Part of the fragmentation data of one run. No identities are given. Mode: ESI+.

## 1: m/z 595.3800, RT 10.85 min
#1 [184.8850,15%]
#2 [185.8910,5%]
#3 [226.9500,5%]
#4 [243.1445,7%]
#5 [252.8753,5%]
#6 [284.2941,6%]
#7 [362.9252,10%]
#8 [388.8439,9%]
#9 [436.4816,5%]
#10 [469.3143,5%]
#11 [511.2900,5%]
#12 [525.2794,7%]
#13 [529.3168,6%]
#14 [595.3830,100%]

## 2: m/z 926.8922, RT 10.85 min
#1 [226.9496,19%]
#2 [388.8637,4%]
#3 [494.5654,100%]
#4 [495.5672,41%]
#5 [496.5685,13%]
#6 [498.9090,5%]
#7 [591.4023,4%]
#8 [667.0843,4%]

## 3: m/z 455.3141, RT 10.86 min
#1 [141.1269,1%]
#2 [239.2378,1%]
#3 [252.8773,3%]
#4 [275.1627,2%]
#5 [300.0115,2%]
#6 [315.1606,2%]
#7 [317.8935,2%]
#8 [318.8694,2%]
#9 [320.8612,3%]
#10 [321.8653,2%]
#11 [369.1805,1%]
#12 [424.2732,2%]
#13 [453.2767,3%]
#14 [455.3145,100%]

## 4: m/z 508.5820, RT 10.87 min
#1 [185.8857,6%]
#2 [256.2710,7%]
#3 [256.2997,6%]
#4 [270.3124,9%]
#5 [282.3185,7%]
#6 [306.8969,14%]
#7 [381.1769,7%]
#8 [441.3014,15%]
#9 [442.8922,8%]
#10 [459.2202,8%]
#11 [474.3947,7%]
#12 [505.4421,7%]
#13 [506.5446,10%]
#14 [508.5798,100%]

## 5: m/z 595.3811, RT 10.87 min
#1 [158.9657,17%]
#2 [226.9473,21%]
#3 [252.8760,16%]
#4 [297.2394,13%]
#5 [361.9921,11%]
#6 [389.8481,12%]
#7 [430.9177,14%]
#8 [457.8478,13%]
#9 [463.2637,12%]
#10 [493.5361,13%]
#11 [525.2866,19%]
#12 [526.8614,11%]
#13 [593.4628,16%]
#14 [595.3805,100%]

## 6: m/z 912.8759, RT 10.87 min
#1 [226.9547,13%]
#2 [243.1603,4%]
#3 [260.0283,4%]
#4 [354.9194,5%]
#5 [430.9218,6%]
#6 [460.2870,5%]
#7 [480.5432,11%]
#8 [494.5675,100%]
#9 [495.5688,43%]
#10 [496.5739,10%]
#11 [497.3104,5%]
#12 [620.4676,5%]
#13 [660.5010,4%]
#14 [852.8540,4%]

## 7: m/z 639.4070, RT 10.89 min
#1 [226.9472,10%]
#2 [252.2317,7%]
#3 [271.1634,8%]
#4 [273.0577,7%]
#5 [283.2677,7%]
#6 [284.2735,9%]
#7 [311.2915,6%]
#8 [430.9143,8%]
#9 [557.6987,7%]
#10 [569.3118,9%]
#11 [570.3200,9%]
#12 [604.8872,7%]
#13 [637.4004,15%]
#14 [639.4086,100%]

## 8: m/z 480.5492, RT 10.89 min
#1 [133.9665,7%]
#2 [150.0255,7%]
#3 [193.1963,9%]
#4 [226.9543,7%]
#5 [246.1243,7%]
#6 [299.3127,7%]
#7 [367.7067,10%]
#8 [421.8017,10%]
#9 [441.2968,24%]
#10 [442.3049,14%]
#11 [443.3059,8%]
#12 [477.3092,10%]
#13 [478.7737,8%]
#14 [480.5496,100%]

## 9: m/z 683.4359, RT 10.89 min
#1 [187.0276,7%]
#2 [226.9568,7%]
#3 [320.2577,6%]
#4 [321.2593,6%]
#5 [332.2135,8%]
#6 [379.9237,7%]
#7 [438.5104,7%]
#8 [481.8854,8%]
#9 [498.9907,8%]
#10 [565.3721,7%]
#11 [614.3417,10%]
#12 [681.3896,14%]
#13 [681.5134,8%]
#14 [683.4360,100%]

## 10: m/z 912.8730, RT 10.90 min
#1 [97.0702,5%]
#2 [157.0985,6%]
#3 [191.1794,5%]
#4 [226.9505,9%]
#5 [294.9421,5%]
#6 [389.2453,6%]
#7 [438.4978,14%]
#8 [455.3142,9%]
#9 [480.5102,6%]
#10 [480.5530,8%]
#11 [494.5665,100%]
#12 [495.5714,36%]
#13 [496.5719,15%]
#14 [909.6576,5%]

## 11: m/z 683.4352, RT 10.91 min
#1 [163.1115,7%]
#2 [194.1237,8%]
#3 [201.0700,8%]
#4 [205.0804,7%]
#5 [226.9479,20%]
#6 [249.1177,7%]
#7 [265.9566,7%]
#8 [294.9413,7%]
#9 [362.9250,13%]
#10 [412.2940,7%]
#11 [441.3040,9%]
#12 [522.5984,8%]
#13 [681.3830,11%]
#14 [683.4352,100%]

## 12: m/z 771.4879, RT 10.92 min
#1 [158.9657,19%]
#2 [226.9526,77%]
#3 [275.0998,14%]
#4 [362.9260,26%]
#5 [430.9153,21%]
#6 [498.9039,16%]
#7 [499.9012,12%]
#8 [566.8907,13%]
#9 [634.8661,17%]
#10 [676.9547,12%]
#11 [702.8627,19%]
#12 [768.6258,15%]
#13 [769.4735,11%]
#14 [771.4883,100%]

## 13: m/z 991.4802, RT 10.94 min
#1 [217.0817,2%]
#2 [226.9500,10%]
#3 [362.9255,6%]
#4 [430.9171,9%]
#5 [455.3209,7%]
#6 [494.5724,6%]
#7 [494.8403,3%]
#8 [498.9017,3%]
#9 [510.5668,4%]
#10 [574.5223,5%]
#11 [575.5278,2%]
#12 [815.7466,3%]
#13 [987.5130,3%]
#14 [991.4781,100%]

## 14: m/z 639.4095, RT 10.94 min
#1 [226.9478,11%]
#2 [227.1272,9%]
#3 [242.8464,8%]
#4 [255.2112,9%]
#5 [427.2785,8%]
#6 [430.9103,10%]
#7 [470.8457,8%]
#8 [486.2842,10%]
#9 [569.3198,15%]
#10 [570.3146,12%]
#11 [574.5127,21%]
#12 [636.4921,10%]
#13 [637.3602,11%]
#14 [639.4066,100%]

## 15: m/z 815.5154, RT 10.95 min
#1 [148.9615,14%]
#2 [226.9529,20%]
#3 [248.2260,12%]
#4 [311.2138,12%]
#5 [327.0413,12%]
#6 [430.9161,14%]
#7 [441.2969,13%]
#8 [456.8466,17%]
#9 [562.0382,14%]
#10 [562.3733,13%]
#11 [812.5635,15%]
#12 [813.4614,14%]
#13 [813.6433,12%]
#14 [815.5116,100%]

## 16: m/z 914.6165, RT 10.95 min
#1 [226.9499,10%]
#2 [270.9787,5%]
#3 [430.9119,6%]
#4 [431.2721,5%]
#5 [438.5013,15%]
#6 [439.5113,13%]
#7 [480.5523,6%]
#8 [481.5540,6%]
#9 [494.5653,100%]
#10 [495.5709,24%]
#11 [496.5678,12%]
#12 [497.5751,5%]
#13 [623.1910,5%]
#14 [912.8787,5%]

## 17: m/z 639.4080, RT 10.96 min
#1 [158.9627,10%]
#2 [185.1153,6%]
#3 [200.9527,6%]
#4 [207.1199,6%]
#5 [255.2039,7%]
#6 [261.1391,6%]
#7 [283.2643,14%]
#8 [371.1552,14%]
#9 [372.9633,7%]
#10 [471.2599,6%]
#11 [570.3174,9%]
#12 [574.5114,11%]
#13 [637.3823,6%]
#14 [639.4044,100%]

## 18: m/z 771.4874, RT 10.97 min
#1 [158.9635,22%]
#2 [199.1325,10%]
#3 [226.9492,59%]
#4 [253.1542,11%]
#5 [362.9252,17%]
#6 [387.2420,11%]
#7 [430.9112,25%]
#8 [480.3070,10%]
#9 [498.9010,21%]
#10 [566.8972,12%]
#11 [634.7804,11%]
#12 [634.8847,15%]
#13 [767.6088,10%]
#14 [771.4872,100%]

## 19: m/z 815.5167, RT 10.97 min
#1 [158.9641,12%]
#2 [200.9509,12%]
#3 [226.9517,27%]
#4 [289.2059,12%]
#5 [336.2140,14%]
#6 [362.9383,12%]
#7 [375.2422,12%]
#8 [455.3136,20%]
#9 [495.5839,12%]
#10 [515.8940,12%]
#11 [681.4550,12%]
#12 [769.8657,15%]
#13 [811.9417,12%]
#14 [815.5195,100%]

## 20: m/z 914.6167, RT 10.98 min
#1 [226.9492,15%]
#2 [265.9578,7%]
#3 [285.1620,6%]
#4 [333.9516,6%]
#5 [364.2361,7%]
#6 [438.5015,36%]
#7 [465.3164,6%]
#8 [480.5425,10%]
#9 [481.5497,6%]
#10 [494.5662,100%]
#11 [495.5697,46%]
#12 [496.5313,7%]
#13 [496.5740,20%]
#14 [498.9056,7%]

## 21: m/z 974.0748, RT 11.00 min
#1 [158.9665,6%]
#2 [184.8851,5%]
#3 [226.9513,22%]
#4 [362.9254,14%]
#5 [430.9148,6%]
#6 [438.5030,8%]
#7 [480.5009,5%]
#8 [494.5660,100%]
#9 [495.5705,41%]
#10 [496.5695,7%]
#11 [537.4495,7%]
#12 [702.8796,5%]
#13 [808.7853,4%]
#14 [971.6931,5%]

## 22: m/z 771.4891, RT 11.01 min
#1 [158.9603,19%]
#2 [204.0377,9%]
#3 [226.9496,65%]
#4 [362.9278,18%]
#5 [430.9136,26%]
#6 [467.8264,9%]
#7 [498.9008,15%]
#8 [538.4452,8%]
#9 [566.8768,19%]
#10 [634.8790,16%]
#11 [702.5719,11%]
#12 [702.8544,8%]
#13 [756.4986,9%]
#14 [771.4874,100%]

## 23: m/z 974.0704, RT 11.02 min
#1 [226.9510,39%]
#2 [265.9589,20%]
#3 [294.9333,10%]
#4 [362.9242,12%]
#5 [430.9144,8%]
#6 [438.4958,8%]
#7 [494.5664,100%]
#8 [495.4621,7%]
#9 [495.5703,34%]
#10 [496.5733,8%]
#11 [537.4462,18%]
#12 [538.4509,13%]
#13 [633.3362,8%]
#14 [838.8235,10%]

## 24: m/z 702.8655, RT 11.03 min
#1 [158.9654,14%]
#2 [226.9514,21%]
#3 [228.9516,8%]
#4 [265.9587,11%]
#5 [294.9342,11%]
#6 [295.2041,6%]
#7 [362.9278,23%]
#8 [401.9359,9%]
#9 [430.9127,100%]
#10 [431.9140,11%]
#11 [463.4147,9%]
#12 [498.8985,26%]
#13 [566.8927,16%]
#14 [669.4608,8%]

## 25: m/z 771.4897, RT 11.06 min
#1 [159.9673,11%]
#2 [226.9499,79%]
#3 [251.1290,10%]
#4 [265.9635,20%]
#5 [298.9952,12%]
#6 [300.1871,10%]
#7 [362.9241,21%]
#8 [430.9138,57%]
#9 [498.9019,29%]
#10 [511.3441,12%]
#11 [566.8823,24%]
#12 [634.8766,11%]
#13 [757.5255,11%]
#14 [771.4872,100%]

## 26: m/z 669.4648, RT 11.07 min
#1 [151.1485,9%]
#2 [226.9520,34%]
#3 [265.9589,19%]
#4 [294.9330,9%]
#5 [362.9294,14%]
#6 [363.9307,10%]
#7 [566.8952,13%]
#8 [598.8942,10%]
#9 [634.8872,12%]
#10 [666.9919,12%]
#11 [667.4037,39%]
#12 [667.4908,31%]
#13 [667.7180,11%]
#14 [669.4657,100%]

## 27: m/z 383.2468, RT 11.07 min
#1 [130.9631,7%]
#2 [215.0633,7%]
#3 [233.1205,9%]
#4 [259.1471,13%]
#5 [261.1429,12%]
#6 [272.2944,7%]
#7 [273.1621,13%]
#8 [286.1381,8%]
#9 [315.2097,20%]
#10 [316.2047,7%]
#11 [342.2207,100%]
#12 [343.2237,9%]
#13 [344.2227,19%]
#14 [345.2265,15%]

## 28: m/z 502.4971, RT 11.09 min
#1 [72.0863,5%]
#2 [217.0787,5%]
#3 [226.9497,11%]
#4 [261.1329,6%]
#5 [265.9620,9%]
#6 [299.1255,6%]
#7 [300.9886,6%]
#8 [388.8491,12%]
#9 [435.2179,6%]
#10 [437.2304,15%]
#11 [457.3274,5%]
#12 [457.3614,6%]
#13 [500.5192,15%]
#14 [502.4945,100%]

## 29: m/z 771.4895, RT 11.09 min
#1 [158.9631,23%]
#2 [226.9536,52%]
#3 [272.8394,12%]
#4 [328.9949,12%]
#5 [339.1584,12%]
#6 [359.2285,11%]
#7 [374.2446,11%]
#8 [430.9119,37%]
#9 [469.9327,15%]
#10 [498.9027,28%]
#11 [563.3553,11%]
#12 [566.8914,17%]
#13 [634.8761,14%]
#14 [771.4855,100%]

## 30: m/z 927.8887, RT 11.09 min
#1 [158.9630,15%]
#2 [226.9543,12%]
#3 [282.9684,7%]
#4 [316.2052,7%]
#5 [345.2368,7%]
#6 [438.4995,14%]
#7 [439.5126,10%]
#8 [493.6986,8%]
#9 [494.5647,100%]
#10 [495.5696,19%]
#11 [496.5682,9%]
#12 [859.5268,7%]
#13 [925.1569,6%]
#14 [925.3749,6%]

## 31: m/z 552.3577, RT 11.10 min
#1 [170.1944,22%]
#2 [226.9563,21%]
#3 [268.2955,27%]
#4 [441.2153,25%]
#5 [482.2617,36%]
#6 [497.2769,59%]
#7 [498.2759,30%]
#8 [508.5409,26%]
#9 [549.3276,27%]
#10 [549.6039,22%]
#11 [550.3351,26%]
#12 [550.4705,24%]
#13 [550.6284,58%]
#14 [552.3549,100%]

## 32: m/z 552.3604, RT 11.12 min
#1 [108.0879,6%]
#2 [282.3242,5%]
#3 [441.2173,9%]
#4 [442.2155,6%]
#5 [476.2983,5%]
#6 [481.2559,7%]
#7 [497.2800,100%]
#8 [498.2807,45%]
#9 [499.2818,10%]
#10 [540.3350,6%]
#11 [549.3764,6%]
#12 [550.3591,5%]
#13 [550.6305,11%]
#14 [552.3546,12%]

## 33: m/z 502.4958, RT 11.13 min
#1 [135.0091,6%]
#2 [140.0363,5%]
#3 [184.8854,12%]
#4 [226.9486,13%]
#5 [227.9544,6%]
#6 [239.2003,5%]
#7 [261.1425,5%]
#8 [333.1164,5%]
#9 [380.9933,5%]
#10 [437.2336,13%]
#11 [460.4395,5%]
#12 [485.3539,7%]
#13 [500.5155,20%]
#14 [502.4965,100%]

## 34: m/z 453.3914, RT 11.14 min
#1 [184.8887,4%]
#2 [265.9696,6%]
#3 [367.1288,6%]
#4 [370.6800,7%]
#5 [393.2497,6%]
#6 [399.2240,6%]
#7 [413.2838,5%]
#8 [417.0104,6%]
#9 [451.2231,8%]
#10 [451.3837,14%]
#11 [451.4683,7%]
#12 [451.5106,7%]
#13 [453.3909,100%]

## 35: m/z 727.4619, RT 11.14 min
#1 [252.8775,14%]
#2 [320.8609,8%]
#3 [324.2182,6%]
#4 [362.9232,9%]
#5 [375.7785,6%]
#6 [448.3359,6%]
#7 [456.2935,9%]
#8 [459.2147,7%]
#9 [492.3329,7%]
#10 [606.3879,6%]
#11 [660.7910,8%]
#12 [685.4388,10%]
#13 [725.4801,7%]
#14 [727.4603,100%]

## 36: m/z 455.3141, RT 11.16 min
#1 [184.9038,9%]
#2 [207.1796,8%]
#3 [224.1132,9%]
#4 [231.0002,8%]
#5 [287.1309,10%]
#6 [315.1576,8%]
#7 [388.9860,8%]
#8 [438.5030,8%]
#9 [452.5177,35%]
#10 [453.2293,16%]
#11 [453.3158,10%]
#12 [453.3905,29%]
#13 [453.5179,35%]
#14 [455.3122,100%]

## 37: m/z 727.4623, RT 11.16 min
#1 [152.1184,9%]
#2 [184.9011,8%]
#3 [226.9520,12%]
#4 [265.9527,8%]
#5 [285.1714,9%]
#6 [303.1898,8%]
#7 [320.8652,11%]
#8 [447.2146,7%]
#9 [466.4797,7%]
#10 [476.1886,8%]
#11 [709.4694,9%]
#12 [725.1405,8%]
#13 [725.4847,9%]
#14 [727.4586,100%]

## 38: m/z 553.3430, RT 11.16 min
#1 [225.2229,9%]
#2 [226.9455,13%]
#3 [254.2854,9%]
#4 [270.3296,9%]
#5 [282.3118,10%]
#6 [329.3406,8%]
#7 [478.5542,8%]
#8 [497.2772,22%]
#9 [498.2884,13%]
#10 [550.3279,9%]
#11 [550.5802,17%]
#12 [550.6251,21%]
#13 [551.3561,100%]
#14 [551.6267,15%]

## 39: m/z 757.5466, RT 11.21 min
#1 [175.1318,10%]
#2 [216.1326,10%]
#3 [226.9555,11%]
#4 [265.9599,14%]
#5 [353.2707,11%]
#6 [469.7234,11%]
#7 [494.5658,14%]
#8 [555.3674,10%]
#9 [562.3684,12%]
#10 [639.4680,11%]
#11 [654.4470,12%]
#12 [671.9500,10%]
#13 [755.4578,19%]
#14 [757.5422,100%]

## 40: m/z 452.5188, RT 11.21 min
#1 [145.9622,8%]
#2 [175.0027,7%]
#3 [214.2495,7%]
#4 [216.9292,6%]
#5 [243.2839,6%]
#6 [302.1277,6%]
#7 [312.6690,7%]
#8 [316.9772,7%]
#9 [393.2016,7%]
#10 [419.2204,7%]
#11 [422.3436,6%]
#12 [449.2567,8%]
#13 [450.2082,7%]
#14 [452.5184,100%]

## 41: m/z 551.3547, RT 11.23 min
#1 [173.0755,6%]
#2 [243.9393,7%]
#3 [254.1401,6%]
#4 [254.2946,8%]
#5 [263.2502,6%]
#6 [359.2134,8%]
#7 [481.2601,17%]
#8 [482.5230,7%]
#9 [485.3014,7%]
#10 [488.4282,7%]
#11 [535.5665,7%]
#12 [549.3677,8%]
#13 [549.5759,7%]
#14 [551.3568,100%]

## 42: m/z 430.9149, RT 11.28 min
#1 [158.9629,14%]
#2 [226.9507,100%]
#3 [227.9537,6%]
#4 [294.9378,5%]
#5 [362.9272,5%]
#6 [415.2503,6%]
#7 [429.2680,4%]
#8 [429.3171,18%]

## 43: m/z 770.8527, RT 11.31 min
#1 [158.9621,33%]
#2 [226.9509,100%]
#3 [249.1046,17%]
#4 [362.9292,62%]
#5 [430.9151,34%]
#6 [455.2866,14%]
#7 [498.8974,22%]
#8 [566.8867,24%]
#9 [634.8776,41%]
#10 [693.4783,15%]
#11 [702.8635,30%]
#12 [705.4849,17%]
#13 [736.0735,14%]
#14 [770.8524,15%]

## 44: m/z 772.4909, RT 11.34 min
#1 [158.9630,40%]
#2 [210.1506,17%]
#3 [226.9507,79%]
#4 [362.9269,29%]
#5 [390.1784,16%]
#6 [430.9165,52%]
#7 [469.9261,16%]
#8 [498.9067,49%]
#9 [498.9497,19%]
#10 [559.1792,16%]
#11 [566.8912,29%]
#12 [634.8783,17%]
#13 [702.8586,20%]
#14 [772.4924,100%]

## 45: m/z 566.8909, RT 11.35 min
#1 [158.9635,53%]
#2 [226.9514,100%]
#3 [294.9399,41%]
#4 [362.9264,96%]
#5 [430.9223,43%]
#6 [431.9136,26%]
#7 [525.4176,30%]
#8 [527.4071,25%]
#9 [529.2991,23%]
#10 [547.3362,20%]
#11 [563.3785,22%]
#12 [564.2781,26%]
#13 [564.6082,34%]
#14 [565.3358,36%]

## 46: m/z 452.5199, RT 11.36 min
#1 [155.1113,6%]
#2 [184.8777,5%]
#3 [212.2358,5%]
#4 [216.9297,5%]
#5 [228.2671,5%]
#6 [256.2932,6%]
#7 [266.2950,6%]
#8 [276.1639,6%]
#9 [371.1754,5%]
#10 [449.3565,34%]
#11 [450.2441,6%]
#12 [450.3616,37%]
#13 [450.7522,5%]
#14 [452.5195,100%]

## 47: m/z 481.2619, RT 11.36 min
#1 [209.1160,6%]
#2 [268.0158,4%]
#3 [282.3232,4%]
#4 [283.1833,4%]
#5 [311.3092,4%]
#6 [335.3215,4%]
#7 [381.1536,4%]
#8 [412.2254,5%]
#9 [441.2977,16%]
#10 [442.2977,9%]
#11 [446.7863,4%]
#12 [448.2528,4%]
#13 [478.3128,4%]
#14 [481.2628,100%]

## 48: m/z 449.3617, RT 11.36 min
#1 [127.1468,6%]
#2 [158.9677,7%]
#3 [226.9556,22%]
#4 [238.0111,6%]
#5 [238.0725,8%]
#6 [243.9429,6%]
#7 [385.2522,6%]
#8 [389.2196,6%]
#9 [400.2635,6%]
#10 [446.2787,7%]
#11 [446.7918,9%]
#12 [447.2202,10%]
#13 [447.2860,11%]
#14 [449.3593,100%]

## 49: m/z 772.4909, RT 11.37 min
#1 [158.9622,30%]
#2 [221.1625,13%]
#3 [226.9514,75%]
#4 [281.1707,14%]
#5 [311.2776,14%]
#6 [362.9232,35%]
#7 [430.9141,31%]
#8 [469.9232,14%]
#9 [498.9011,32%]
#10 [566.8925,14%]
#11 [634.8749,29%]
#12 [679.4554,16%]
#13 [685.3568,16%]
#14 [772.4921,100%]

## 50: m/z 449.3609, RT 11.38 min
#1 [107.9680,10%]
#2 [226.9538,9%]
#3 [228.2655,8%]
#4 [239.1451,10%]
#5 [377.1883,9%]
#6 [384.2014,13%]
#7 [393.2145,11%]
#8 [404.2065,8%]
#9 [415.3785,9%]
#10 [419.2491,13%]
#11 [446.2317,8%]
#12 [446.7784,11%]
#13 [447.1862,9%]
#14 [449.3610,100%]

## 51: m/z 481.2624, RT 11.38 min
#1 [199.0917,6%]
#2 [208.1296,5%]
#3 [208.9602,5%]
#4 [229.2348,6%]
#5 [232.1337,5%]
#6 [315.1622,5%]
#7 [335.2371,6%]
#8 [420.4276,6%]
#9 [441.2959,12%]
#10 [442.3110,10%]
#11 [466.4984,5%]
#12 [479.2517,10%]
#13 [479.5358,6%]
#14 [481.2614,100%]

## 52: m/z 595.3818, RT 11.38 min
#1 [172.0664,10%]
#2 [226.9521,30%]
#3 [318.6805,10%]
#4 [389.8749,9%]
#5 [456.8372,10%]
#6 [494.5642,9%]
#7 [525.2858,13%]
#8 [531.1954,10%]
#9 [553.9286,10%]
#10 [555.4449,9%]
#11 [592.5299,11%]
#12 [592.6536,13%]
#13 [593.3624,10%]
#14 [595.3815,100%]

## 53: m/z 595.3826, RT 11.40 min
#1 [158.9604,13%]
#2 [195.1117,7%]
#3 [217.1022,11%]
#4 [226.9495,17%]
#5 [261.1007,7%]
#6 [268.3118,7%]
#7 [285.3000,7%]
#8 [362.9272,13%]
#9 [431.2700,7%]
#10 [525.2828,27%]
#11 [526.2950,7%]
#12 [584.8615,7%]
#13 [593.3865,10%]
#14 [595.3826,100%]

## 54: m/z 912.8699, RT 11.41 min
#1 [226.9540,57%]
#2 [262.1051,9%]
#3 [362.9245,20%]
#4 [374.2216,11%]
#5 [436.8470,9%]
#6 [494.5648,100%]
#7 [495.5641,48%]
#8 [496.5713,19%]
#9 [634.8661,14%]
#10 [709.4607,10%]
#11 [736.4788,10%]
#12 [743.8807,12%]
#13 [865.3240,12%]
#14 [910.5952,12%]

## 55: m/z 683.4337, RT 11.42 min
#1 [158.9680,6%]
#2 [207.0945,4%]
#3 [226.9499,8%]
#4 [254.0834,4%]
#5 [276.7990,4%]
#6 [353.9037,4%]
#7 [355.0665,5%]
#8 [524.0323,4%]
#9 [604.8901,4%]
#10 [613.4275,4%]
#11 [614.3459,6%]
#12 [663.4364,6%]
#13 [681.4298,8%]
#14 [683.4326,100%]

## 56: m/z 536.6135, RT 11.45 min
#1 [110.0650,6%]
#2 [197.9806,10%]
#3 [226.9557,6%]
#4 [254.2900,8%]
#5 [265.9642,7%]
#6 [268.2930,6%]
#7 [466.3191,6%]
#8 [494.5407,21%]
#9 [504.4196,6%]
#10 [533.3134,7%]
#11 [533.3277,7%]
#12 [534.3311,8%]
#13 [534.5629,12%]
#14 [536.6128,100%]

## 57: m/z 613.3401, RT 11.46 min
#1 [122.0954,34%]
#2 [158.9647,10%]
#3 [174.1565,10%]
#4 [221.0798,11%]
#5 [320.8594,14%]
#6 [330.1629,9%]
#7 [362.9320,9%]
#8 [481.2558,10%]
#9 [610.5039,11%]
#10 [610.6789,15%]
#11 [611.1827,16%]
#12 [611.4586,19%]
#13 [611.4980,11%]
#14 [613.3445,100%]

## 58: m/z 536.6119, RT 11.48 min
#1 [129.9868,16%]
#2 [133.0963,8%]
#3 [158.9639,8%]
#4 [226.9488,11%]
#5 [265.9631,16%]
#6 [267.9594,8%]
#7 [284.2818,8%]
#8 [284.3254,15%]
#9 [319.3196,8%]
#10 [333.9476,13%]
#11 [398.3570,10%]
#12 [466.9145,9%]
#13 [494.5268,27%]
#14 [536.6133,100%]

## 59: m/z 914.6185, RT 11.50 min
#1 [158.0188,11%]
#2 [226.9496,12%]
#3 [494.5605,100%]
#4 [495.5660,51%]
#5 [496.5581,19%]
#6 [508.1323,11%]
#7 [566.8810,15%]
#8 [672.4521,11%]
#9 [677.3148,14%]
#10 [709.4569,11%]
#11 [744.0179,13%]
#12 [876.8206,11%]
#13 [910.6444,11%]
#14 [914.6282,15%]

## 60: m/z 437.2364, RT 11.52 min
#1 [106.0734,6%]
#2 [165.0073,6%]
#3 [184.8875,5%]
#4 [186.8819,6%]
#5 [252.8793,7%]
#6 [253.8760,5%]
#7 [300.9758,6%]
#8 [351.1853,6%]
#9 [368.9452,6%]
#10 [434.2804,8%]
#11 [434.3959,6%]
#12 [435.2906,9%]
#13 [435.4140,6%]
#14 [437.2365,100%]

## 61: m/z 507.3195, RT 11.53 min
#1 [283.3292,19%]
#2 [333.9398,18%]
#3 [363.7227,19%]
#4 [371.1619,18%]
#5 [437.2351,25%]
#6 [441.2936,39%]
#7 [441.3372,21%]
#8 [442.3017,18%]
#9 [460.2469,22%]
#10 [504.5178,33%]
#11 [505.1880,27%]
#12 [505.3390,18%]
#13 [505.5162,24%]
#14 [507.3222,100%]

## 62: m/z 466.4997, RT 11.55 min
#1 [146.0264,8%]
#2 [226.9487,11%]
#3 [228.2432,9%]
#4 [242.2440,12%]
#5 [243.2423,7%]
#6 [265.9630,23%]
#7 [270.2929,9%]
#8 [432.9309,9%]
#9 [463.2846,23%]
#10 [463.7719,14%]
#11 [464.2878,15%]
#12 [464.5162,23%]
#13 [464.7691,8%]
#14 [466.4943,100%]

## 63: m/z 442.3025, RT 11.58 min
#1 [255.0857,35%]
#2 [290.1673,35%]
#3 [353.2247,37%]
#4 [386.2274,45%]
#5 [395.4013,61%]
#6 [398.9604,47%]
#7 [399.2354,38%]
#8 [399.2666,54%]
#9 [425.2431,40%]
#10 [439.2340,46%]
#11 [439.2909,38%]
#12 [439.3368,45%]
#13 [440.5036,38%]
#14 [442.2986,100%]

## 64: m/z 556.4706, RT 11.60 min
#1 [122.0978,16%]
#2 [129.9902,16%]
#3 [281.9556,7%]
#4 [305.2604,7%]
#5 [311.2848,9%]
#6 [375.2088,8%]
#7 [404.9881,9%]
#8 [465.5285,8%]
#9 [536.5034,7%]
#10 [553.3008,10%]
#11 [553.3422,9%]
#12 [554.2920,9%]
#13 [554.3698,7%]
#14 [556.4719,100%]

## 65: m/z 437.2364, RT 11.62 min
#1 [128.1544,6%]
#2 [184.8898,5%]
#3 [186.2173,6%]
#4 [226.9552,9%]
#5 [261.1597,6%]
#6 [288.0543,7%]
#7 [359.6865,7%]
#8 [389.0829,7%]
#9 [401.2365,6%]
#10 [434.2244,6%]
#11 [434.2799,6%]
#12 [434.3399,5%]
#13 [434.7631,5%]
#14 [437.2375,100%]

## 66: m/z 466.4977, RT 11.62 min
#1 [197.9837,9%]
#2 [214.2179,9%]
#3 [226.9474,17%]
#4 [242.2477,18%]
#5 [264.9623,9%]
#6 [265.9687,15%]
#7 [301.1783,9%]
#8 [403.3322,10%]
#9 [445.6743,9%]
#10 [463.2939,22%]
#11 [463.7760,33%]
#12 [464.2886,18%]
#13 [464.5144,13%]
#14 [466.4980,100%]

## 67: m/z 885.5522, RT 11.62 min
#1 [186.1249,9%]
#2 [226.9492,26%]
#3 [227.9657,10%]
#4 [362.9256,12%]
#5 [430.9168,9%]
#6 [464.8036,10%]
#7 [469.3243,13%]
#8 [493.2496,10%]
#9 [494.5661,16%]
#10 [495.5641,17%]
#11 [583.1420,10%]
#12 [744.8829,9%]
#13 [815.5196,12%]
#14 [885.5560,100%]

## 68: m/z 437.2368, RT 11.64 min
#1 [171.1462,5%]
#2 [242.2856,6%]
#3 [243.9489,6%]
#4 [252.8665,6%]
#5 [271.1329,7%]
#6 [315.1447,6%]
#7 [369.1609,5%]
#8 [382.8102,6%]
#9 [406.2220,6%]
#10 [435.2188,11%]
#11 [435.3073,7%]
#12 [435.3548,5%]
#13 [435.4385,6%]
#14 [437.2356,100%]

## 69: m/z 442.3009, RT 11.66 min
#1 [103.1426,24%]
#2 [200.0833,15%]
#3 [212.0385,15%]
#4 [259.0949,17%]
#5 [284.8466,15%]
#6 [333.1707,23%]
#7 [371.1559,16%]
#8 [372.4261,16%]
#9 [434.1229,18%]
#10 [439.3595,20%]
#11 [439.5110,28%]
#12 [440.2382,16%]
#13 [440.3286,16%]
#14 [442.3020,100%]

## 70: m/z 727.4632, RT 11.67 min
#1 [125.0946,5%]
#2 [215.0862,5%]
#3 [226.9485,6%]
#4 [252.8788,7%]
#5 [287.1889,5%]
#6 [357.1340,5%]
#7 [685.4346,100%]
#8 [685.5554,5%]
#9 [686.4371,55%]
#10 [687.4418,14%]
#11 [688.4481,7%]
#12 [725.4854,5%]
#13 [725.6113,6%]
#14 [727.4601,79%]

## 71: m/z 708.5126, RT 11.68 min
#1 [226.9492,24%]
#2 [371.1744,14%]
#3 [417.3071,15%]
#4 [439.1997,39%]
#5 [440.2027,27%]
#6 [495.2660,100%]
#7 [496.2701,31%]
#8 [551.3232,50%]
#9 [552.3254,34%]
#10 [607.3865,19%]
#11 [663.4527,65%]
#12 [664.4597,13%]
#13 [667.4173,12%]
#14 [708.5115,91%]

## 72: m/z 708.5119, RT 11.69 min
#1 [439.1995,29%]
#2 [440.2062,8%]
#3 [495.2664,82%]
#4 [496.2676,21%]
#5 [497.2715,8%]
#6 [551.3265,50%]
#7 [552.3311,20%]
#8 [607.3911,23%]
#9 [608.4049,12%]
#10 [663.4527,81%]
#11 [664.4551,50%]
#12 [665.4603,13%]
#13 [706.4594,7%]
#14 [708.5104,100%]

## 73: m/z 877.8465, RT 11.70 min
#1 [215.1249,22%]
#2 [217.1041,100%]
#3 [218.1045,8%]
#4 [226.9497,19%]
#5 [265.9587,8%]
#6 [362.9243,15%]
#7 [401.9359,9%]
#8 [498.9090,9%]
#9 [541.4778,7%]
#10 [608.3840,7%]
#11 [744.0158,7%]
#12 [757.4852,8%]
#13 [875.5443,7%]
#14 [877.8418,7%]

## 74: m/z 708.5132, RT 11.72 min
#1 [383.1410,4%]
#2 [439.2015,28%]
#3 [440.2064,9%]
#4 [495.2664,100%]
#5 [496.2678,34%]
#6 [551.3275,61%]
#7 [552.3318,17%]
#8 [553.3333,5%]
#9 [607.3906,17%]
#10 [608.3922,7%]
#11 [663.4542,71%]
#12 [664.4547,32%]
#13 [665.4547,4%]
#14 [708.5107,73%]

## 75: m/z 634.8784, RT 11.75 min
#1 [90.9771,11%]
#2 [123.0441,9%]
#3 [158.9649,35%]
#4 [226.9507,100%]
#5 [238.1856,9%]
#6 [259.0721,10%]
#7 [289.0910,9%]
#8 [362.9241,41%]
#9 [430.9145,45%]
#10 [498.9012,12%]
#11 [523.8083,12%]
#12 [533.3165,10%]
#13 [609.3961,12%]
#14 [618.4302,13%]

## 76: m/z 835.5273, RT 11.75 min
#1 [113.9549,5%]
#2 [171.0615,6%]
#3 [173.0783,100%]
#4 [176.1419,9%]
#5 [226.9510,37%]
#6 [227.9587,6%]
#7 [362.9249,5%]
#8 [430.9160,7%]
#9 [498.8968,6%]
#10 [566.8887,8%]
#11 [685.4417,11%]
#12 [702.8638,16%]
#13 [770.8458,5%]
#14 [835.5366,5%]

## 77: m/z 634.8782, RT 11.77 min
#1 [130.0225,24%]
#2 [133.0909,10%]
#3 [159.0038,42%]
#4 [227.0077,100%]
#5 [294.1844,10%]
#6 [363.0177,64%]
#7 [364.0219,11%]
#8 [365.0119,13%]
#9 [431.0191,38%]
#10 [499.0260,14%]
#11 [500.0388,10%]
#12 [567.0367,19%]
#13 [569.4639,29%]
#14 [632.6942,16%]

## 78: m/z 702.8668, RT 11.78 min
#1 [159.0028,29%]
#2 [227.0083,100%]
#3 [363.0172,29%]
#4 [373.8341,11%]
#5 [402.0407,15%]
#6 [431.0210,74%]
#7 [439.3134,26%]
#8 [495.3899,84%]
#9 [499.0290,29%]
#10 [551.4669,36%]
#11 [567.0337,22%]
#12 [607.5386,24%]
#13 [663.6219,40%]
#14 [699.5582,12%]

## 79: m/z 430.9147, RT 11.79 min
#1 [159.0042,20%]
#2 [199.1996,4%]
#3 [227.0089,100%]
#4 [228.0143,4%]
#5 [229.0120,5%]

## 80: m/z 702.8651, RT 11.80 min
#1 [159.0029,37%]
#2 [227.0073,100%]
#3 [266.0281,16%]
#4 [363.0175,30%]
#5 [364.0187,12%]
#6 [431.0209,75%]
#7 [439.3126,28%]
#8 [495.3899,46%]
#9 [499.0276,19%]
#10 [551.4651,41%]
#11 [567.0240,26%]
#12 [607.5413,26%]
#13 [663.6201,46%]
#14 [700.7232,18%]

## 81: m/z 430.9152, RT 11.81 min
#1 [158.9642,13%]
#2 [226.9520,100%]
#3 [227.9522,5%]
#4 [228.9518,5%]
#5 [294.9359,9%]
#6 [362.9223,8%]
#7 [415.2483,5%]
#8 [429.2715,10%]
#9 [429.3212,17%]

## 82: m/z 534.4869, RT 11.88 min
#1 [155.0741,45%]
#2 [190.8764,46%]
#3 [226.9494,90%]
#4 [262.2538,63%]
#5 [263.2564,50%]
#6 [264.2661,54%]
#7 [265.9589,52%]
#8 [284.2976,50%]
#9 [430.9156,53%]
#10 [492.5595,50%]
#11 [501.4893,46%]
#12 [517.4772,58%]
#13 [531.3502,88%]
#14 [534.4891,100%]

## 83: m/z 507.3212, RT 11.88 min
#1 [149.0225,13%]
#2 [155.0725,17%]
#3 [197.1189,15%]
#4 [256.2653,16%]
#5 [437.2379,37%]
#6 [438.2449,15%]
#7 [441.9796,12%]
#8 [459.2908,13%]
#9 [504.5178,41%]
#10 [505.1830,22%]
#11 [505.2834,14%]
#12 [505.3344,23%]
#13 [505.5262,33%]
#14 [507.3254,100%]

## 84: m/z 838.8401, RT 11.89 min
#1 [158.9653,18%]
#2 [173.0806,12%]
#3 [194.1326,11%]
#4 [226.9519,100%]
#5 [294.9426,17%]
#6 [430.9144,17%]
#7 [498.9004,21%]
#8 [549.4854,13%]
#9 [566.8903,51%]
#10 [634.8796,34%]
#11 [635.8878,15%]
#12 [702.8655,45%]
#13 [770.8625,15%]
#14 [836.5712,12%]

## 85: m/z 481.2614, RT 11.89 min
#1 [142.1624,7%]
#2 [189.1047,6%]
#3 [197.1167,8%]
#4 [204.0875,6%]
#5 [254.2910,6%]
#6 [283.3181,6%]
#7 [286.3209,7%]
#8 [303.1679,6%]
#9 [379.7455,7%]
#10 [413.2718,8%]
#11 [415.2831,6%]
#12 [441.3034,14%]
#13 [442.2990,9%]
#14 [481.2639,100%]

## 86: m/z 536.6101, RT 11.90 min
#1 [129.9902,10%]
#2 [226.9492,20%]
#3 [227.9630,10%]
#4 [257.2658,18%]
#5 [262.2532,20%]
#6 [263.2580,15%]
#7 [265.9651,14%]
#8 [447.7654,12%]
#9 [467.2789,11%]
#10 [518.4957,10%]
#11 [520.5971,10%]
#12 [534.4879,11%]
#13 [534.5649,27%]
#14 [536.6136,100%]

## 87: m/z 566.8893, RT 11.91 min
#1 [158.9653,45%]
#2 [226.9516,91%]
#3 [264.2706,17%]
#4 [282.3122,14%]
#5 [294.9415,34%]
#6 [362.9282,100%]
#7 [363.9309,12%]
#8 [430.9157,69%]
#9 [522.5593,25%]
#10 [523.5625,15%]
#11 [530.4930,18%]
#12 [548.5051,23%]
#13 [549.5032,23%]
#14 [565.3510,17%]

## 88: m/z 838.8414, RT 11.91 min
#1 [158.9631,24%]
#2 [226.9511,100%]
#3 [277.1807,10%]
#4 [301.1783,9%]
#5 [302.2050,10%]
#6 [362.9315,18%]
#7 [430.9173,22%]
#8 [498.8951,19%]
#9 [529.8588,10%]
#10 [566.8902,60%]
#11 [634.8736,15%]
#12 [636.8963,9%]
#13 [702.8707,36%]
#14 [770.8510,12%]

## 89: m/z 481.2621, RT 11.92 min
#1 [197.2227,5%]
#2 [214.2562,6%]
#3 [226.2531,6%]
#4 [226.9422,10%]
#5 [228.1371,7%]
#6 [254.2935,7%]
#7 [265.9643,6%]
#8 [344.9277,6%]
#9 [441.3000,13%]
#10 [443.3329,6%]
#11 [464.5367,7%]
#12 [479.2758,6%]
#13 [479.5332,7%]
#14 [481.2655,100%]

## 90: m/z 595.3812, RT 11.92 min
#1 [158.9640,12%]
#2 [189.0909,11%]
#3 [226.9554,22%]
#4 [362.9200,14%]
#5 [525.2911,17%]
#6 [526.2974,18%]
#7 [534.6064,14%]
#8 [554.4604,10%]
#9 [556.4489,12%]
#10 [577.6376,10%]
#11 [592.4825,10%]
#12 [592.6470,10%]
#13 [593.3695,12%]
#14 [595.3822,100%]

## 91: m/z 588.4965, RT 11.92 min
#1 [157.0859,8%]
#2 [158.9673,8%]
#3 [173.0789,9%]
#4 [209.0415,8%]
#5 [245.2352,8%]
#6 [268.9784,8%]
#7 [554.4976,8%]
#8 [573.4006,9%]
#9 [575.3820,7%]
#10 [585.3397,8%]
#11 [585.5048,8%]
#12 [586.5111,9%]
#13 [586.5704,10%]
#14 [588.4967,100%]

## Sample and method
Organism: Cyanobacteria
Acquired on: maXis
Preparation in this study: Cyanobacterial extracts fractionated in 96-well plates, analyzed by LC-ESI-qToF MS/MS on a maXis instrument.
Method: LC-ESI-qToF MS/MS, maXis
Project: Cyanobacteria
Repository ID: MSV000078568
